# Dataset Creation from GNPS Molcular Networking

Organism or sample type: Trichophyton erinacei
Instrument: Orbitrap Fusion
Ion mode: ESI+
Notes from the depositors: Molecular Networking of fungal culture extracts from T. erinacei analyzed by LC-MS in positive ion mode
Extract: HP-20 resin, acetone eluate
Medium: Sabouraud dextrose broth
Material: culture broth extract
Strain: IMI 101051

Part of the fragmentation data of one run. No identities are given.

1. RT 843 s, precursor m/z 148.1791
68.066/2
79.032/5
91.104/14
105.072/12
106.066/11
107.096/38
119.094/21
121.095/8
129.166/4
131.105/68
132.003/2
133.088/100

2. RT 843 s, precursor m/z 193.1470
87.086/8
95.118/3
105.141/42
107.102/28
119.126/11
133.127/13
135.168/6
175.141/100

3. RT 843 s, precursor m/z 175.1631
81.073/35
105.094/68
109.142/3
119.150/99
133.066/100
134.108/3
147.098/39

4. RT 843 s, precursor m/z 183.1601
69.884/6
85.940/3
115.084/3
127.017/10
138.106/86
155.116/100
156.070/12

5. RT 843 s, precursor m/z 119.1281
79.004/7
91.134/100
103.054/3

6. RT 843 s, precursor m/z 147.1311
91.034/2
105.066/43
106.037/3
107.061/2
119.130/100
120.076/12
131.048/7

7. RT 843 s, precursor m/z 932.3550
381.168/2
382.189/13
438.140/4
439.185/2
495.180/100
496.228/22
533.189/4
551.296/11
552.222/66
553.201/17
608.255/5
648.241/2
675.226/4
685.180/6
693.216/3
703.335/18
704.338/7
720.097/2
721.294/24
722.330/12
744.201/4
762.339/47
763.298/14
764.024/5
818.293/6
819.287/7
820.307/4
897.421/2
914.411/22

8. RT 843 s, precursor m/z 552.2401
171.117/3
212.118/59
213.087/12
248.102/2
251.037/2
269.103/6
341.066/14
353.188/3
381.196/16
382.180/100
383.283/18
420.081/7
438.195/6
439.057/5
494.126/9
495.167/28
496.285/5
516.145/3
517.250/9
523.213/7
533.094/3
534.275/31
535.219/15

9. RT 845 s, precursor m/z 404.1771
232.940/9
238.020/16
239.237/24
259.148/9
260.221/12
273.343/7
274.278/9
275.083/18
276.061/13
291.114/17
300.052/19
303.040/7
305.096/11
306.083/14
313.074/7
322.101/9
329.074/25
334.156/26
340.194/8
342.309/10
343.101/19
345.244/13
357.114/39
358.155/59
359.238/45
360.065/43
361.130/11
362.089/9
374.046/18
375.164/78
376.178/93
377.220/19
385.170/100
386.156/99
386.879/11
394.844/8

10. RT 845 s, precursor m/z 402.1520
175.859/10
197.975/10
244.301/9
245.175/20
252.007/8
263.061/12
270.944/17
272.250/14
273.099/10
280.842/13
286.132/13
289.306/9
295.101/10
302.314/11
304.064/11
327.229/20
329.923/11
332.091/14
340.001/14
341.295/10
342.033/18
347.215/17
354.201/8
355.088/44
356.001/36
357.165/25
359.045/24
361.052/10
373.250/59
374.111/49
375.138/20
383.213/72
384.194/100
385.136/39
393.874/9
399.282/10

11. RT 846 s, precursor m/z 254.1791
86.017/18
114.002/3
139.176/3
140.092/5
141.076/9
142.035/3
155.122/43
156.087/6
183.022/14
184.027/2
185.142/49
186.156/8
209.203/100
210.110/16
212.238/4
226.142/3
237.126/6

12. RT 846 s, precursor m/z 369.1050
120.074/15
146.015/16
148.105/23
149.891/6
161.934/9
175.984/8
177.183/5
178.089/4
185.970/3
191.984/11
200.095/2
205.015/5
209.227/4
212.122/5
214.995/4
224.961/2
255.100/9
268.189/6
270.172/3
277.180/3
278.109/4
280.214/3
295.119/16
296.855/4
310.140/3
313.341/3
322.186/12
323.200/69
324.138/20
326.120/5
341.079/100
342.033/15
350.139/10
351.144/12
353.056/5
362.306/2

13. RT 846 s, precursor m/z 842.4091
488.168/3
505.236/4
514.232/3
525.306/4
556.278/3
559.260/7
560.158/3
573.281/3
601.270/8
602.448/3
627.349/10
628.362/3
654.302/5
672.392/5
673.276/3
686.378/3
696.375/3
701.338/3
711.383/9
712.340/5
714.377/14
715.356/7
729.328/18
730.356/8
740.414/7
741.301/3
753.329/3
767.361/3
771.397/5
772.314/4
797.283/7
798.322/4
814.416/43
815.364/18
824.386/100
825.413/40

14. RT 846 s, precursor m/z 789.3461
318.116/3
403.234/4
431.353/5
460.179/2
488.208/14
489.166/3
556.095/2
573.299/44
574.343/13
583.289/6
584.227/4
600.564/3
601.308/100
602.306/27
603.215/2
714.265/3
771.287/3

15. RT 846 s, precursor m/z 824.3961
449.141/42
490.171/46
491.173/17
506.245/93
507.136/31
509.287/17
535.223/23
547.247/30
566.224/64
567.336/27
609.245/59
610.359/24
619.239/30
637.364/45
638.252/25
666.266/19
677.407/24
678.363/19
682.386/19
696.409/25
711.331/59
712.261/21
713.297/30
722.292/16
739.287/31
750.371/17
753.318/25
754.278/17
781.372/42
782.395/27
788.527/18
795.379/21
796.364/100
797.420/75
806.424/94
807.416/39

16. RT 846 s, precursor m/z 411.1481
159.170/21
187.151/32
197.198/9
215.131/43
216.098/7
264.276/7
279.079/7
280.126/7
281.108/11
290.213/100
291.045/12
298.076/14
308.165/9
309.143/29
318.152/6
322.220/7
324.163/16
336.130/32
338.190/8
348.164/6
349.186/7
362.099/16
363.186/8
364.114/19
365.182/38
366.135/39
367.186/8
368.162/14
380.156/20
381.127/9
382.159/43
383.170/30
384.318/15
392.139/60
393.124/48
394.088/28

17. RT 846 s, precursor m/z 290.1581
119.044/3
121.093/4
126.058/3
145.141/3
157.201/7
159.132/33
168.108/10
173.158/6
187.197/76
188.157/3
189.193/3
194.100/6
196.017/8
197.147/17
210.227/6
215.121/100
215.847/5
234.165/6
244.082/94
245.065/7
261.131/4
271.009/2
272.237/16
272.995/3
285.157/4

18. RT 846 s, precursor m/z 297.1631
207.242/2
223.279/2
241.181/100
242.106/15
251.145/3
252.938/2
268.122/4
269.108/21
270.085/4
280.062/4

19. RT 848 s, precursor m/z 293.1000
132.000/2
158.030/3
170.132/3
204.148/11
206.134/3
219.132/9
220.124/7
221.155/33
222.172/7
231.103/6
232.196/4
237.028/3
247.076/100
248.086/15
249.126/81
250.059/11
251.080/8
264.133/2
265.090/41
266.012/6
275.061/18
276.053/3
283.104/4

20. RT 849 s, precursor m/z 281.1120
130.052/100
131.113/8
209.111/27
210.005/5
221.088/2
224.953/5
235.095/19
236.052/4
237.042/9
238.014/4
251.070/7
251.947/5
253.059/13
254.289/2
263.049/4

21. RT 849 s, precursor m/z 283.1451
101.014/3
118.128/8
130.088/16
131.122/19
132.983/3
138.095/95
139.015/6
155.158/6
166.048/34
169.020/5
170.042/5
183.105/32
184.009/8
187.148/4
198.114/6
210.179/10
213.945/3
215.064/13
221.188/2
236.051/8
237.063/21
238.131/11
238.995/2
241.006/5
254.174/5
255.163/26
256.164/4
265.151/100
266.181/10
267.244/3

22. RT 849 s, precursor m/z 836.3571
266.154/3
284.202/5
286.196/15
296.151/2
341.166/7
353.174/5
381.238/5
399.200/100
400.159/20
410.280/3
438.203/11
456.169/53
457.151/12
533.283/3
551.236/13
552.254/2
569.231/2
579.222/4
608.220/2
648.266/3
665.404/2
666.280/53
667.234/21
668.093/2
685.269/3
693.265/3
703.265/7
704.334/4
721.248/31
722.276/9
723.263/7
724.206/3
739.287/6
740.301/3
800.262/2
818.348/5

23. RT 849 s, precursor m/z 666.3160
266.122/3
268.046/2
286.142/29
287.174/3
341.145/7
342.191/3
359.172/2
399.216/86
400.103/11
437.371/2
438.180/7
439.098/2
456.203/100
457.257/10
516.775/3
551.251/16
552.193/6
569.290/16
579.234/45
580.161/10
648.239/19
649.295/9

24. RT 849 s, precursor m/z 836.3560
266.137/2
284.177/3
286.139/17
287.121/2
296.146/2
341.109/8
353.215/6
381.157/6
399.157/100
400.128/17
410.197/4
438.162/7
439.172/3
456.169/49
457.157/11
533.269/2
551.212/12
552.182/4
569.195/2
579.244/4
608.293/3
664.253/3
666.286/58
667.290/18
685.266/4
703.340/7
704.286/3
721.260/27
722.230/11
723.296/10
724.304/3
739.294/8
740.315/2
800.338/3
818.257/5
819.348/2

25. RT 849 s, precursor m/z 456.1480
171.071/14
172.996/3
227.159/4
266.023/7
284.159/11
286.106/100
287.048/15
341.152/55
342.106/9
359.290/3
399.195/9
400.102/4
420.124/3
421.198/2
438.213/17
439.170/7

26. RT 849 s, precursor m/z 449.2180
142.986/3
171.109/25
205.118/3
233.127/2
279.187/82
280.176/12
290.121/7
318.131/100
319.113/16
336.109/17
337.059/5
346.189/4
403.217/13
404.255/4
431.172/20
432.222/3

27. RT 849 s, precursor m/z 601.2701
188.102/3
318.226/4
403.212/3
404.168/2
431.264/18
432.131/4
457.113/2
488.224/22
489.256/8
499.557/3
525.106/2
556.233/8
557.137/5
572.518/7
573.270/100
574.299/32
582.191/8
583.237/20
584.151/13

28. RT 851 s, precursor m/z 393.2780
126.112/16
154.130/5
166.102/3
181.016/3
195.237/6
211.248/9
222.199/7
223.162/3
252.110/6
262.134/2
274.172/3
280.222/100
281.140/18
291.172/7
308.178/34
309.158/7
320.213/3
325.163/2
331.167/3
337.124/8
348.253/4
349.168/2
365.272/6
375.241/5
376.155/4

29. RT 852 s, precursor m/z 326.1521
126.144/53
127.057/4
154.164/2
167.146/3
177.060/3
195.018/5
213.108/100
214.044/8
262.236/2
280.190/70
281.113/13
298.158/5
308.222/42
309.061/3

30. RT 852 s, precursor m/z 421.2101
243.110/2
261.055/2
263.100/3
289.269/3
292.067/2
307.153/4
308.130/3
308.899/3
348.071/2
373.167/2
374.217/6
375.206/4
376.071/5
380.110/2
393.200/100
394.126/12
394.736/2
402.137/5
403.136/10
404.193/11
